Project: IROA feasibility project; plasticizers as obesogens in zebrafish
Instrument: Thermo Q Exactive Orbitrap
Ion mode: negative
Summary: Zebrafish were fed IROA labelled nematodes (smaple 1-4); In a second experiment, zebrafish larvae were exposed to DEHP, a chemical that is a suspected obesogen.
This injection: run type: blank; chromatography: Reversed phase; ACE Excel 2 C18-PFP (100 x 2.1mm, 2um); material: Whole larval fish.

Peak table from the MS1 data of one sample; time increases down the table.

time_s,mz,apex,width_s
805,325.185,1.0e5,14
806,112.998,4.8e4,2
806,325.238,2.0e4,3
807,299.223,1.9e4,3
810,271.228,2.3e4,3
810,92.007,8.1e4,10
810,588.896,1.8e4,110
811,293.179,1.3e5,3
812,85.004,9.7e4,13
812,345.133,8.0e4,3
814,221.154,2.2e4,3
814,224.141,2.0e4,3
814,805.577,3.0e4,16
815,112.979,2.3e4,25
815,474.880,3.1e4,3
815,464.849,3.0e4,3
815,430.872,2.1e4,2
815,318.904,1.9e4,3
816,428.873,2.2e4,3
817,229.009,2.3e4,2
817,92.025,1.1e5,24
817,90.999,2.3e4,13
818,269.212,3.1e4,3
818,271.228,2.1e4,3
819,92.007,7.6e4,4
819,259.036,6.8e4,3
821,390.240,3.6e4,3
821,208.098,1.8e4,2
821,93.008,3.5e4,36
821,256.098,2.1e4,3
821,282.098,1.9e4,3
822,313.239,2.0e4,3
823,112.989,5.6e4,3
823,269.212,2.3e4,7
824,419.302,1.9e4,3
824,325.185,9.4e4,6
825,112.998,5.3e4,8
825,326.189,2.1e4,5
826,85.004,9.2e4,62
827,271.228,3.0e4,3
827,222.077,2.1e4,3
829,92.007,7.2e4,2
829,337.205,4.5e4,3
830,112.989,5.6e4,3
831,92.025,1.0e5,7
831,92.007,8.0e4,5
832,419.302,1.8e4,3
833,91.030,2.4e4,46
833,90.998,2.2e4,11
834,112.998,4.9e4,7
834,166.040,6.8e4,3
834,423.074,5.7e4,3
834,167.037,5.6e4,3
834,211.046,4.6e4,2
834,387.098,2.7e4,2
834,433.103,2.6e4,3
835,297.244,5.6e4,3
835,313.239,2.5e4,3
835,243.196,2.0e4,3
835,339.199,4.0e4,15
835,269.212,1.7e4,3
836,233.155,3.5e4,3
836,381.232,3.2e4,3
836,90.999,1.9e4,4
838,271.228,3.0e4,3
838,112.989,5.7e4,3
839,257.131,7.6e4,3
839,425.257,2.1e4,2
840,307.194,2.4e4,3
840,84.990,1.6e4,38
840,241.180,1.6e4,2
841,291.159,3.6e4,3
841,92.007,6.9e4,3
842,269.213,2.2e4,3
842,90.999,2.2e4,5
843,92.007,7.2e4,3
844,207.139,1.9e4,3
848,247.171,4.0e4,3
848,93.008,3.3e4,26
849,361.205,8.0e4,3
849,120.996,5.1e4,3
850,299.259,5.4e4,5
850,269.212,2.5e4,3
850,92.007,7.1e4,16
851,260.048,1.7e4,2
851,271.228,6.6e4,3
851,291.159,2.4e4,7
853,91.030,2.4e4,9
854,265.127,2.4e4,3
856,239.059,5.1e4,27
856,299.259,1.4e5,3
856,339.199,2.5e4,7
857,351.221,2.0e4,3
858,235.170,1.4e5,3
858,90.998,2.2e4,12
859,269.212,2.7e4,3
859,112.989,5.4e4,3
861,299.259,9.0e4,3
861,92.007,6.3e4,2
863,82.971,1.6e4,61
864,94.924,1.8e4,119
864,112.998,5.0e4,3
865,112.979,2.1e4,13
865,92.007,6.9e4,5
866,805.585,1.0e5,7
867,91.030,2.1e4,7
867,92.025,1.1e5,5
867,367.247,3.6e4,3
868,92.007,6.8e4,1
868,321.210,2.5e4,3
869,102.949,2.2e4,259
869,92.007,6.5e4,3
870,91.030,2.4e4,11
870,146.924,1.9e4,90
871,286.943,4.7e4,2
871,96.960,2.0e4,20
871,305.177,1.9e4,5
871,805.585,1.0e5,3
871,112.998,4.4e4,6
871,269.212,2.4e4,3
874,249.186,3.6e4,3
874,93.008,2.9e4,7
875,190.928,1.7e5,291
875,92.007,6.7e4,5
875,112.989,5.4e4,4
875,367.247,2.8e4,3
876,295.228,3.3e4,3
877,277.144,5.3e4,3
877,90.998,2.0e4,9
877,805.585,1.1e5,3
879,146.939,1.4e5,287
879,459.165,2.1e4,4
879,91.030,2.5e4,2
880,112.998,4.6e4,5
881,112.979,1.9e4,10
881,297.244,3.4e4,8
883,91.030,2.6e4,7
884,299.259,6.8e4,3
884,93.007,3.2e4,68
885,258.916,2.4e4,266
886,297.186,2.4e4,3
886,82.971,1.6e4,30
888,92.007,6.5e4,6
888,269.212,2.9e4,2
889,166.040,2.8e4,3
889,91.030,2.5e4,4
889,240.059,1.6e5,3
889,241.055,9.1e4,3
889,497.092,3.9e4,3
889,499.089,2.8e4,3
889,285.065,2.2e4,3
889,498.092,2.1e4,3
889,167.038,2.1e4,4
889,223.028,1.4e5,3
889,507.122,3.8e4,3
889,224.027,2.2e4,3
889,211.046,1.9e4,3
890,345.185,4.8e4,2
890,311.201,5.5e4,2
892,297.244,1.8e4,3
892,112.999,4.5e4,2
893,922.585,2.1e4,37
893,128.878,1.7e4,99
893,299.260,2.8e4,3
893,94.924,2.0e4,56
895,92.007,6.3e4,8
895,90.999,1.9e4,3
896,160.842,6.4e4,121
896,91.030,2.4e4,6
897,249.149,2.9e4,3
898,126.881,2.9e4,102
898,297.244,4.8e4,3
899,805.585,1.4e5,5
899,112.998,4.3e4,3
900,481.105,1.8e4,8
900,82.954,1.6e4,60
900,170.871,4.1e4,131
901,92.007,6.1e4,2
902,805.575,1.5e5,4
902,758.048,2.7e4,3
902,741.059,2.3e4,2
902,172.868,2.9e4,115
903,91.030,2.9e4,14
903,92.007,6.6e4,4
904,180.900,3.7e4,205
904,805.585,1.6e5,4
904,794.542,2.0e4,3
904,222.850,1.6e4,86
905,271.228,6.1e4,3
905,112.979,2.1e4,5
905,297.244,5.2e4,3
905,299.260,2.2e4,3
906,90.998,1.7e4,3
906,162.839,5.9e4,128
907,164.836,2.1e4,113
907,92.007,6.0e4,3
907,96.960,1.9e4,63
908,805.575,1.5e5,3
908,269.212,4.6e4,3
909,92.025,1.6e5,34
